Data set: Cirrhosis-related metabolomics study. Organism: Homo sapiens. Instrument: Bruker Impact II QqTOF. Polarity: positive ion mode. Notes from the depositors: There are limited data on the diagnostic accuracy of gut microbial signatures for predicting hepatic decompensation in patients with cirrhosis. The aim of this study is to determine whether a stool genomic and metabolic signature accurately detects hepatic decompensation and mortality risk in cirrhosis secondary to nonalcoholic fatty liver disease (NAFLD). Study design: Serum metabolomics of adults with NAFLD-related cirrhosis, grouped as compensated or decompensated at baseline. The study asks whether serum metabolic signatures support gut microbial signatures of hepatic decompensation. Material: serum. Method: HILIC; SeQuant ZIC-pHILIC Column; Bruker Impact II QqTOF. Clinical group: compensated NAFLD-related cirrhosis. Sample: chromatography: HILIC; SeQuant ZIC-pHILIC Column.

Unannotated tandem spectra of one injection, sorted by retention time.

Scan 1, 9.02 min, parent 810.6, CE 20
70.1 3
116.1 100
117.1 5
184.1 14
231.1 5
808.6 6
810.6 11

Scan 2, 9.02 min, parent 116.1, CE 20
70.1 100
71.1 5
116.1 14

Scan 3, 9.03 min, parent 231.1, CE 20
70.1 27
71.1 1
116.1 100
117.1 5

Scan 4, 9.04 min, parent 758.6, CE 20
116.1 10
184.1 77
185.1 4
756.6 3
758.6 100

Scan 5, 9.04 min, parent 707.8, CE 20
120.1 31
177.1 31
184.1 100
185.1 19
698.8 66
699.3 43
699.8 27
704.6 28
705.6 50

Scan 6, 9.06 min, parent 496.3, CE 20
86.1 3
104.1 50
105.1 3
116.1 6
184.1 52
478.3 7
496.3 100

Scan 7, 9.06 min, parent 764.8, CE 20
116.1 100
184.1 12
761.6 10
762.6 12

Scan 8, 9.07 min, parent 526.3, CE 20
104.1 51
116.1 98
117.1 8
184.1 60
524.4 100
526.4 9

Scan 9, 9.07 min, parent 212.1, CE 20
72.1 17
86.1 2
88.1 6
90.1 23
123.0 23
168.1 7
212.1 100

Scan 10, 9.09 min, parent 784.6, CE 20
184.1 100
185.1 7
782.6 36
784.6 54

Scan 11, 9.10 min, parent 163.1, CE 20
77.0 1
79.1 3
91.1 3
93.1 4
103.1 28
105.0 2
107.1 4
120.1 100
131.1 2

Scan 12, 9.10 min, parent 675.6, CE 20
116.1 14
184.1 100
675.6 46

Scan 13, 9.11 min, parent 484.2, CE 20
116.1 100
117.1 11
482.4 7

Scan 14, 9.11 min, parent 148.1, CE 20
74.0 100
79.1 15
103.1 33

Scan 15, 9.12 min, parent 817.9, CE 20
116.1 100
117.1 8

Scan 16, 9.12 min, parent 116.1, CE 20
70.1 100
71.1 5
116.1 11

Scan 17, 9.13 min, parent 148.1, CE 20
74.0 100
79.1 8
103.1 22

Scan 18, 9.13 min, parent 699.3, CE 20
120.1 6
177.1 8
184.1 100

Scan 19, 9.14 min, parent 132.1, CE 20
84.1 11
86.1 100
103.1 27

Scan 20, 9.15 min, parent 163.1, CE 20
77.0 1
79.1 3
91.1 3
93.1 5
103.1 30
105.0 2
107.1 4
120.1 100
131.1 3

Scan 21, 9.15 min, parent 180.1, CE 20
85.0 100

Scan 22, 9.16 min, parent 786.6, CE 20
166.1 16
184.1 100
185.1 11
698.8 7
699.3 4
783.6 7
784.6 45
786.6 91

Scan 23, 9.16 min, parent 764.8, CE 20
116.1 100
184.1 15
759.9 7
761.6 10
762.6 13

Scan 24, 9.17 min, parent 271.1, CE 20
116.1 29
140.0 100
182.0 29
208.0 35

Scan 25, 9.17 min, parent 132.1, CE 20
69.1 2
73.1 2
84.1 16
86.1 100
87.0 2
87.1 6
103.1 2
130.1 4
132.1 1

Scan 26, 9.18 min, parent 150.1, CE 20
74.0 100
74.1 6
75.0 5
84.0 6
87.0 14
102.1 26
103.1 6
104.1 76
133.0 34
150.1 7

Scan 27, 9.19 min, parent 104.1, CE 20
103.1 100

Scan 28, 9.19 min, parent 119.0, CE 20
70.1 28
71.1 87
77.0 9
77.0 15
91.1 31
93.1 15
95.1 13
103.1 100
105.0 29
117.1 9

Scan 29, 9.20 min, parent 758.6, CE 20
116.1 5
150.1 2
184.1 88
185.1 5
756.6 3
758.6 100

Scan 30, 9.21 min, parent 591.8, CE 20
132.1 72
591.8 100

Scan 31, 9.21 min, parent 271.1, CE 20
140.0 100
182.0 48
208.1 21

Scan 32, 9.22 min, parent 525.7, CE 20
104.1 100
116.1 18
130.1 12
184.1 81
400.2 13
523.4 24
525.4 66

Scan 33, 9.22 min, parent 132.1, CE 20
84.1 24
85.1 2
86.1 100
87.0 2
87.1 6
130.1 5
132.1 1

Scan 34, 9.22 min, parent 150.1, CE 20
74.0 54
74.1 15
84.0 10
85.0 5
87.0 19
102.1 42
104.1 100
105.1 9
133.0 51
150.1 9

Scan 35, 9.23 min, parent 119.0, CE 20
70.1 32
71.1 61
73.0 60
75.0 36
77.0 89
93.1 21
103.1 100
105.0 34
117.1 23
119.0 26

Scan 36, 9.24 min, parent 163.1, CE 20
69.0 2
79.1 2
85.0 2
91.1 3
93.1 3
103.1 32
105.0 2
107.1 3
120.1 100
131.1 2

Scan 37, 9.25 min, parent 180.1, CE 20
85.0 100

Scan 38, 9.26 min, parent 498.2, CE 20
84.1 2
104.1 16
130.1 100
131.1 8
132.1 5
184.1 17
478.3 2
496.3 30
498.2 3
498.4 2

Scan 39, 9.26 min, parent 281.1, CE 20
84.0 7
84.1 14
88.0 11
104.1 22
120.1 21
130.1 100
131.1 8
133.0 20
150.1 56
166.1 11

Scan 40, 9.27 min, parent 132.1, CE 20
69.1 1
84.1 43
85.1 5
86.1 100
87.0 2
87.1 8
130.1 9
132.1 1

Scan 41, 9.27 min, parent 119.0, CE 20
71.1 16
73.0 14
73.0 67
75.0 48
77.0 100
77.0 17
91.1 14
103.1 47
105.0 18
119.0 29

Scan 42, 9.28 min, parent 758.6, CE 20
86.1 2
130.1 7
132.1 3
150.1 18
151.1 1
184.1 74
185.1 5
619.8 1
756.6 3
758.6 100

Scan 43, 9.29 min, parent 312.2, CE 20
84.1 11
86.1 53
87.1 2
130.1 95
131.1 8
132.1 100
133.1 5
150.1 1

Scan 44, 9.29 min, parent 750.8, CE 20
86.1 12
120.1 5
130.1 86
131.1 8
132.1 100
136.0 6
166.1 7
619.8 18
620.3 9
620.8 5

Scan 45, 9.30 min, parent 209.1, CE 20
72.1 57
90.1 57
94.1 100
118.1 43
120.1 34
123.0 66
136.1 42
146.1 59
168.1 33
192.1 28

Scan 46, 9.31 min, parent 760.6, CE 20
86.1 2
104.1 2
130.1 10
132.1 6
150.1 29
151.1 2
184.1 100
185.1 6
758.6 100
760.6 48

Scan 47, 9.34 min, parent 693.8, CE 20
86.1 19
120.1 10
130.1 15
132.1 100
133.1 7
136.0 4
166.1 13
619.8 26
620.3 17
620.8 5

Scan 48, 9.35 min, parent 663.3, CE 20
130.1 33
132.1 100

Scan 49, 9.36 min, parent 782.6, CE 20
150.1 3
184.1 100
185.1 6
780.6 6
782.6 59

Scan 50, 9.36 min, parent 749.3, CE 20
86.1 14
130.1 56
132.1 100
133.1 7
166.1 7
184.1 4
619.8 15
620.3 12
620.8 4
685.8 4

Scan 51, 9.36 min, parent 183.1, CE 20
69.0 100

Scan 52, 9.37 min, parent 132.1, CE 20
69.1 3
84.1 24
85.1 2
86.1 100
87.1 9
130.1 5
132.1 3

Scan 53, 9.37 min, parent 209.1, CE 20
72.1 24
74.0 36
94.1 100
118.1 49
120.0 54
123.0 27
136.1 56
146.1 72
174.1 26
192.1 24

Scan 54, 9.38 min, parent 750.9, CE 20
86.1 13
120.1 4
130.1 29
132.1 100
133.1 7
166.1 7
619.8 12
620.3 10
620.8 4
685.3 5

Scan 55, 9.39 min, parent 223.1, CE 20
85.0 70
97.0 100
144.1 73

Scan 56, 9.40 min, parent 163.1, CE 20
85.0 11
103.1 33
120.1 100

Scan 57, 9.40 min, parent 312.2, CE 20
84.1 4
86.1 65
87.1 4
130.1 36
131.1 3
132.1 100
133.1 6

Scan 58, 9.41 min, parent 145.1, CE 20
74.0 51
85.0 100

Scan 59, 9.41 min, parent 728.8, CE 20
86.1 11
120.1 23
132.1 40
184.1 100
663.3 18
663.8 9

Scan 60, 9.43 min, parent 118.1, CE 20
70.1 4
72.1 100
73.1 4
118.1 3

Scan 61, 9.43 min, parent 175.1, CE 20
70.1 100
71.1 4
72.1 4
84.1 10
86.1 5
112.1 69
113.1 5
116.1 9
118.1 3
175.1 5

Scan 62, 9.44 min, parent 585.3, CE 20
285.1 10
286.1 2
287.1 3
299.1 10
300.2 3
568.3 14
569.3 6
570.3 1
583.3 3
585.3 100

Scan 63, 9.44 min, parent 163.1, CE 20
85.0 17
91.1 21
95.1 56
103.1 34
119.1 21
120.1 100
123.0 79
124.1 16

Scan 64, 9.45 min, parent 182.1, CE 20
91.1 69
92.1 6
95.1 30
107.1 5
119.1 39
123.0 53
136.1 100
137.1 8
147.0 13
165.1 21

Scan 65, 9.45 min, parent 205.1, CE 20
118.1 85
130.1 11
132.1 23
142.1 11
143.1 18
144.1 33
146.1 100
159.1 19
188.1 97
189.1 13

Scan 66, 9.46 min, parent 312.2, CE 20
86.1 62
87.1 3
130.1 4
132.1 100
133.1 6

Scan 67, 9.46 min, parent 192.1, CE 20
86.1 100
132.1 24
146.1 20

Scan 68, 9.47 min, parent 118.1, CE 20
72.1 100
73.1 5

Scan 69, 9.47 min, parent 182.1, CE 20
91.1 64
92.1 6
95.1 25
107.1 5
119.1 37
123.0 54
136.1 100
137.1 9
147.0 14
165.1 25

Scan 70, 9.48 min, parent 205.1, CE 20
118.1 69
132.1 21
143.1 17
144.1 30
146.1 93
147.1 11
159.1 13
170.1 10
188.1 100
189.1 12

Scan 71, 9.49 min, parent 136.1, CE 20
65.0 12
74.0 4
86.1 2
91.1 100
92.1 8
107.1 17
109.1 2
118.1 4
119.1 20
136.1 24

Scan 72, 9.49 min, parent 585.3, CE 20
282.1 2
285.1 13
286.1 3
287.1 4
299.1 12
300.2 3
568.3 19
569.3 8
583.3 2
585.3 100

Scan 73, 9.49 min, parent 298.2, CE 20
72.1 57
73.1 2
118.1 100
119.1 5
136.1 1
165.1 1
182.1 2

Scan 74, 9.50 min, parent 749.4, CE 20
418.2 4
461.2 4
462.3 2
489.2 4
518.3 2
575.3 2
632.3 2
749.4 100

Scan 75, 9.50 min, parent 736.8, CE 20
72.1 23
118.1 100
166.1 13
184.1 19
619.8 18
620.3 13
632.3 18
632.8 15
734.6 12

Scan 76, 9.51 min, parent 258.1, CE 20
85.0 16
86.1 23
87.1 2
104.1 100
105.1 7
112.1 4
125.0 27
184.1 11
242.2 2
258.1 25

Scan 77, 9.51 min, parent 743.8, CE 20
132.1 45
184.1 55
684.8 100
685.3 53
742.3 58

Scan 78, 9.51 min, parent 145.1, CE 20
64.9 25
85.0 22
91.1 100
115.1 19
117.1 30
118.1 90
119.1 40
122.0 61
124.0 26
143.1 19

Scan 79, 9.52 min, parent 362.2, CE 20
119.1 3
123.0 6
136.1 39
137.1 3
147.0 3
165.1 40
166.1 4
182.1 100
183.1 9

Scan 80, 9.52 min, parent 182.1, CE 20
91.1 39
95.1 15
119.1 39
123.0 60
124.1 6
136.1 100
137.1 17
147.0 28
165.1 44
166.1 6

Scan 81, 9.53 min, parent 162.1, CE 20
85.0 19
95.1 3
101.1 2
102.1 19
103.0 41
104.0 2
119.1 2
123.0 5
160.1 2
162.1 100

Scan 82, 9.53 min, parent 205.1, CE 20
85.0 100
118.1 35
132.1 11
142.1 5
143.1 9
144.1 15
145.1 9
146.1 49
159.1 9
188.1 45

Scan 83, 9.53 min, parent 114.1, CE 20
70.1 2
72.0 5
72.1 5
86.1 16
114.1 100

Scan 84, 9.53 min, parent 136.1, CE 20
65.0 10
91.1 100
92.1 7
94.0 2
107.1 14
109.1 4
118.1 4
119.1 24
136.1 25
136.1 2

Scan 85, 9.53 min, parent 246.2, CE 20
67.1 5
70.1 13
81.1 13
85.0 7
88.1 23
102.1 7
106.1 14
124.1 3
228.2 15
246.2 100

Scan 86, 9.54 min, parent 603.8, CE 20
120.1 17
302.1 9
403.2 8
421.2 6
431.2 6
445.3 11
574.3 13
601.3 13
602.3 8
603.8 100

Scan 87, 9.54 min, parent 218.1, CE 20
84.1 3
85.0 100
86.0 4
144.1 2
159.1 11
194.0 9
196.0 3
204.0 4
218.1 16
218.2 3

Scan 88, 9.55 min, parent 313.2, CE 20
85.0 8
86.1 7
103.1 2
120.1 100
121.1 9
132.1 13
133.1 1
166.1 6
313.2 5

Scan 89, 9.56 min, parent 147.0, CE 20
64.9 11
69.0 11
85.0 22
87.0 100
91.1 28
97.0 11
118.1 19
119.1 14
122.0 11
124.0 12

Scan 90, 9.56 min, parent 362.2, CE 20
119.1 3
123.0 5
136.1 39
137.1 3
147.0 3
165.1 42
166.1 4
182.1 100
183.1 9
286.3 2

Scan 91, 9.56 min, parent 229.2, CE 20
67.1 2
70.1 7
85.0 3
86.1 3
88.1 2
100.1 1
114.1 100
115.1 7
142.1 4
229.2 8

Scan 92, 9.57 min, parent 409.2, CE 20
298.4 100
299.4 19

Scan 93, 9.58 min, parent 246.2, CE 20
67.1 4
70.1 11
81.1 9
88.1 22
102.1 6
106.1 11
124.1 5
228.2 16
229.2 2
246.2 100

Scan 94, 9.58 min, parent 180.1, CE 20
69.0 15
85.0 58
91.1 96
95.1 32
97.0 20
119.1 55
123.0 54
127.0 14
136.1 100
165.1 26

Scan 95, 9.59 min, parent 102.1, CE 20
102.1 100

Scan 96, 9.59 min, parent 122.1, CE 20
77.0 2
79.1 10
81.1 3
83.1 4
95.1 3
105.0 4
106.1 6
107.1 7
122.1 100

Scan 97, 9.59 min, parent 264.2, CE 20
70.1 9
81.1 11
88.1 26
102.1 9
106.1 19
228.2 31
229.2 5
246.2 100
247.2 14
264.2 79

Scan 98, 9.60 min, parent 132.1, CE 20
68.1 10
86.1 16
86.1 11
87.1 6
88.1 3
90.1 100
91.1 4
114.1 5
130.2 7
132.1 55

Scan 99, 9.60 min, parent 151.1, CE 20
76.1 100

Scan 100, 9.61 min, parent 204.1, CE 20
85.0 100
86.0 3
118.1 11
132.1 3
144.1 5
144.1 3
145.1 8
146.1 15
188.1 14
204.1 19

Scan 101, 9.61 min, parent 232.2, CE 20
67.1 27
70.1 26
85.0 30
88.1 26
106.1 25
118.1 20
232.2 100

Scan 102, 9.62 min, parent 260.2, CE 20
70.1 14
85.0 30
86.1 14
88.1 33
90.1 20
104.1 91
125.0 33
132.1 100
258.1 23
260.2 53

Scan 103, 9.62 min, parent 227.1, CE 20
70.1 13
100.1 6
114.1 100
142.1 6

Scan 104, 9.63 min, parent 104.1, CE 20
88.1 1
102.1 2
104.1 100

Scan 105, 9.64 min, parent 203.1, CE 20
85.0 100
88.1 7
118.1 15
132.1 4
143.1 5
144.1 6
145.1 7
146.1 17
159.1 5
188.1 16

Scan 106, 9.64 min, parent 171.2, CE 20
68.1 35
70.1 34
111.1 100
171.2 41

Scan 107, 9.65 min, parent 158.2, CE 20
101.1 67
158.2 100

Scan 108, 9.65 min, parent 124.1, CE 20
122.1 100
124.1 95

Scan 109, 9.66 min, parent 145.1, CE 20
69.0 61
85.0 100
97.0 54

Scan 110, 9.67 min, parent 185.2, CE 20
146.1 100

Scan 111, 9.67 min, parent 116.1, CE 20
70.1 30
72.1 100

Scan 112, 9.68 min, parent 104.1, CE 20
104.1 100

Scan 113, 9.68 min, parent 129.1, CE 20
68.1 10
83.1 39
84.1 3
86.1 17
87.1 7
87.1 2
90.1 100
114.1 5
115.1 2
129.1 6

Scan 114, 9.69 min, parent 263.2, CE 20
90.1 11
132.1 100
133.1 5
246.2 4

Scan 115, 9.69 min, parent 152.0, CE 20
88.0 100

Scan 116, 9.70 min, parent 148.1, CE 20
87.0 94
132.1 100

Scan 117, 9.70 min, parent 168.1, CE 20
74.0 70
95.1 100

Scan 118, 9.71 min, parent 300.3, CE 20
72.1 60
118.1 55
119.0 23
132.1 24
298.4 100
300.2 26
300.3 50
